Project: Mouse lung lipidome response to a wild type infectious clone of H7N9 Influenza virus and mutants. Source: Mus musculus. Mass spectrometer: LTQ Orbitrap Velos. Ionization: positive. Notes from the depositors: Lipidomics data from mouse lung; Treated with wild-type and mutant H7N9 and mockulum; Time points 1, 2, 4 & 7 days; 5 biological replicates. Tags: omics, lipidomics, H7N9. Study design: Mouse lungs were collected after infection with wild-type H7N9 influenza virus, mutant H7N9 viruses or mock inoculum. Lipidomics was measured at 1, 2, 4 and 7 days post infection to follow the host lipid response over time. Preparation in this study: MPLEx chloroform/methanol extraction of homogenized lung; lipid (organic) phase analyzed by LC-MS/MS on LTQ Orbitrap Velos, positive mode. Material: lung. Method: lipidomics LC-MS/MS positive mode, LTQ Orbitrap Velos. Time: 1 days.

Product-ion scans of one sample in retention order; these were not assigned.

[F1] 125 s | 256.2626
|m/z|Rel. Int.|
|:-:|:-:|
|85.0735|22|
|122.0324|15|
|139.1528|19|
|163.1894|14|
|191.9693|16|
|193.1133|21|
|200.1310|17|
|211.0841|36|
|213.8466|27|
|214.9196|41|
|215.9635|22|
|238.2183|95|
|239.1257|100|
|239.8450|15|

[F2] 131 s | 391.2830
|m/z|Rel. Int.|
|:-:|:-:|
|71.1017|14|
|113.0711|35|
|148.9799|100|
|166.9499|27|
|260.0490|3|
|261.0494|18|
|279.0717|99|
|279.8750|2|
|328.2220|3|
|373.3473|5|
|374.1457|3|

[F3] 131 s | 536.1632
|m/z|Rel. Int.|
|:-:|:-:|
|147.0648|3|
|149.0442|52|
|167.0545|12|
|221.0834|11|
|223.0623|9|
|225.0421|4|
|239.0939|6|
|281.0500|73|
|299.0606|100|
|326.9651|5|
|341.0164|10|
|344.9748|23|
|359.0272|15|
|415.0350|46|

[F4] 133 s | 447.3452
|m/z|Rel. Int.|
|:-:|:-:|
|85.1177|14|
|99.0654|18|
|141.0733|80|
|149.1458|11|
|289.0461|100|
|307.2352|40|
|384.1453|10|
|387.3212|6|
|402.2030|7|
|405.6836|6|
|428.7282|7|
|429.3847|10|
|430.1867|7|
|431.1022|73|

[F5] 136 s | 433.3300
|m/z|Rel. Int.|
|:-:|:-:|
|127.0887|25|
|141.1707|30|
|208.9673|21|
|210.9283|14|
|275.0369|33|
|289.1107|22|
|293.1802|21|
|307.2426|14|
|320.8886|100|
|321.7979|17|
|322.8767|62|
|388.2580|16|
|415.2048|44|
|416.3268|18|

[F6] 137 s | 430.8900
|m/z|Rel. Int.|
|:-:|:-:|
|208.8646|10|
|319.0061|54|
|320.0084|5|
|320.8578|100|
|326.4038|5|
|341.0510|7|
|342.0594|35|
|343.0096|34|
|367.3096|15|
|368.3093|5|
|373.0535|5|
|385.2182|31|
|388.7262|7|
|413.3393|18|

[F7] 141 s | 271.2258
|m/z|Rel. Int.|
|:-:|:-:|
|98.9752|29|
|104.8977|10|
|104.9015|11|
|161.2078|12|
|171.8159|11|
|184.0368|29|
|200.9913|13|
|204.1701|14|
|212.0680|100|
|229.0470|27|
|231.9219|24|

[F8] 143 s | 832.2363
|m/z|Rel. Int.|
|:-:|:-:|
|149.0442|30|
|221.0835|37|
|225.0416|19|
|239.0932|13|
|281.0497|23|
|285.0076|26|
|299.0604|35|
|341.0171|7|
|344.9725|6|
|355.0682|100|
|359.0260|16|
|415.0329|18|
|454.2609|6|
|469.3568|6|

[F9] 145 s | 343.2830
|m/z|Rel. Int.|
|:-:|:-:|
|119.0620|26|
|227.1938|17|
|231.1269|76|
|240.2478|45|
|243.0822|55|
|258.0904|15|
|279.9648|35|
|282.1799|26|
|296.9895|31|
|298.1930|71|
|298.9626|24|
|301.8257|16|
|307.1379|25|
|325.2163|100|

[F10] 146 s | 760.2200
|m/z|Rel. Int.|
|:-:|:-:|
|280.9316|66|
|282.0855|36|
|283.1449|46|
|340.9243|19|
|341.9565|21|
|355.0331|37|
|429.1407|33|
|430.1869|31|
|431.1232|56|
|503.1384|35|
|504.2544|37|
|505.1259|100|
|575.5403|18|
|742.3578|16|

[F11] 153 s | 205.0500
|m/z|Rel. Int.|
|:-:|:-:|
|85.0608|6|
|113.0764|7|
|135.1196|9|
|139.1417|9|
|145.0474|26|
|146.0083|12|
|149.0764|24|
|160.0664|5|
|160.9908|6|
|163.9305|100|
|186.8449|78|
|187.9320|35|

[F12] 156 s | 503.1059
|m/z|Rel. Int.|
|:-:|:-:|
|194.9476|16|
|220.9824|23|
|280.9446|100|
|341.0684|29|
|383.9111|13|
|393.1639|10|
|415.0598|49|
|422.3859|14|
|439.4206|22|
|440.2928|31|
|458.2198|30|
|475.3673|16|
|485.1586|39|
|486.4280|19|

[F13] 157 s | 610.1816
|m/z|Rel. Int.|
|:-:|:-:|
|149.0442|15|
|167.0544|3|
|221.0833|28|
|239.0937|12|
|266.9977|4|
|281.0502|15|
|285.0084|28|
|299.0606|19|
|344.9752|4|
|355.0684|100|
|400.9829|11|
|415.0352|9|
|418.9934|7|
|425.3224|3|

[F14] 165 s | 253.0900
|m/z|Rel. Int.|
|:-:|:-:|
|139.1230|3|
|140.9717|6|
|151.1483|9|
|155.0571|3|
|174.9395|4|
|193.1467|5|
|195.1881|4|
|197.1668|7|
|207.1063|15|
|209.0776|6|
|211.0476|10|
|217.2180|13|
|225.1548|7|
|235.1528|100|

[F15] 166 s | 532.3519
|m/z|Rel. Int.|
|:-:|:-:|
|319.1083|5|
|375.1705|100|
|431.2329|79|
|487.2951|28|
|532.3528|5|

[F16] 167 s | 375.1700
|m/z|Rel. Int.|
|:-:|:-:|
|263.0456|51|
|319.1082|100|
|375.1707|52|

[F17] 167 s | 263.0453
|m/z|Rel. Int.|
|:-:|:-:|
|109.0581|12|
|151.1564|6|
|161.1088|13|
|165.1582|14|
|174.1396|9|
|183.1017|8|
|188.2041|7|
|199.2354|14|
|203.2420|21|
|216.0573|8|
|220.1128|14|
|221.2162|7|
|245.1749|100|
|245.8484|9|

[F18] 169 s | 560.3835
|m/z|Rel. Int.|
|:-:|:-:|
|411.1951|5|
|431.3163|16|
|435.4391|5|
|486.5739|7|
|487.3399|100|
|488.1337|5|
|497.1355|6|
|502.6101|7|
|504.1658|6|
|515.2551|6|
|517.2779|6|
|528.2705|7|
|542.4218|20|
|543.4435|13|

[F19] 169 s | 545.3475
|m/z|Rel. Int.|
|:-:|:-:|
|282.2138|15|
|330.2514|13|
|382.2234|14|
|414.1986|24|
|443.2570|18|
|447.4122|20|
|472.4184|14|
|485.3027|16|
|489.3253|100|
|500.2884|22|
|510.3795|31|
|513.3097|13|
|527.3348|57|
|528.6539|25|

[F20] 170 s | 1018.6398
|m/z|Rel. Int.|
|:-:|:-:|
|277.0517|36|
|341.0448|22|
|518.2976|67|
|533.1705|77|
|583.5939|27|
|692.2150|29|
|722.5898|30|
|749.3533|62|
|766.5862|24|
|852.6783|45|
|893.4431|30|
|971.6489|21|
|986.4780|49|
|1000.8286|100|

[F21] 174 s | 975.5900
|m/z|Rel. Int.|
|:-:|:-:|
|263.1567|8|
|319.0687|12|
|320.1686|9|
|375.2019|54|
|376.2183|47|
|377.2020|22|
|431.2502|39|
|432.2340|44|
|433.2357|21|
|487.3504|52|
|488.3905|100|
|489.3116|56|
|957.6544|3|

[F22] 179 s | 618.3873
|m/z|Rel. Int.|
|:-:|:-:|
|132.0351|100|
|447.2560|8|
|487.3060|10|
|493.4950|5|
|520.3510|5|
|541.0455|5|
|555.3109|12|
|560.5807|5|
|561.8222|8|
|573.3922|9|
|574.5813|7|
|583.4400|9|
|600.4380|47|
|601.4012|20|

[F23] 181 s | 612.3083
|m/z|Rel. Int.|
|:-:|:-:|
|126.0214|3|
|319.1083|6|
|355.0692|3|
|357.0663|4|
|375.1707|100|
|431.2330|52|
|487.2954|10|

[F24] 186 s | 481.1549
|m/z|Rel. Int.|
|:-:|:-:|
|95.0854|7|
|99.0260|16|
|112.9995|11|
|128.9765|8|
|159.0189|6|
|181.0070|7|
|184.0723|14|
|195.0412|10|
|211.0176|100|
|215.0818|13|
|229.0282|80|
|274.9892|42|
|425.1138|15|
|481.1493|20|

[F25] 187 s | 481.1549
|m/z|Rel. Int.|
|:-:|:-:|
|210.9030|19|
|228.9565|44|
|274.9830|52|
|309.0417|12|
|383.1913|23|
|421.3741|11|
|425.1033|90|
|435.4492|41|
|436.4217|34|
|445.3217|14|
|462.5559|33|
|463.3383|100|
|464.3477|22|
|468.0139|10|

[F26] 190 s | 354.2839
|m/z|Rel. Int.|
|:-:|:-:|
|103.0545|100|
|175.0750|65|
|336.3601|9|
|337.2410|30|

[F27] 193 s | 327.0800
|m/z|Rel. Int.|
|:-:|:-:|
|89.0599|3|
|133.0235|12|
|174.9200|11|
|177.1235|7|
|221.1256|3|
|239.1077|3|
|250.9645|100|
|253.1478|3|
|267.1552|3|
|283.2446|3|
|291.0621|3|
|308.2370|3|
|309.1913|14|
|310.1497|4|

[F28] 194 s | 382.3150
|m/z|Rel. Int.|
|:-:|:-:|
|103.0411|100|
|175.0682|51|
|311.2292|4|
|319.2183|8|
|322.2751|3|
|336.3224|7|
|337.1823|47|
|338.2294|5|
|340.1652|6|
|346.2541|6|
|347.2835|10|
|354.3429|3|
|364.2621|73|
|365.2402|26|

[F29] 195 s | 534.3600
|m/z|Rel. Int.|
|:-:|:-:|
|384.7247|4|
|432.4378|4|
|433.3125|10|
|471.1210|6|
|488.4134|11|
|489.3229|60|
|490.2566|5|
|498.6574|5|
|499.4129|7|
|503.5450|4|
|516.3382|32|
|517.3348|75|
|525.4749|100|
|526.5865|6|

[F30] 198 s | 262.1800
|m/z|Rel. Int.|
|:-:|:-:|
|116.0505|8|
|118.1148|2|
|145.0485|4|
|176.1412|4|
|177.1054|2|
|191.1872|2|
|198.1219|15|
|217.1520|2|
|218.1205|2|
|219.2416|5|
|230.1377|100|
|231.1251|2|
|244.1888|2|
|245.1331|16|
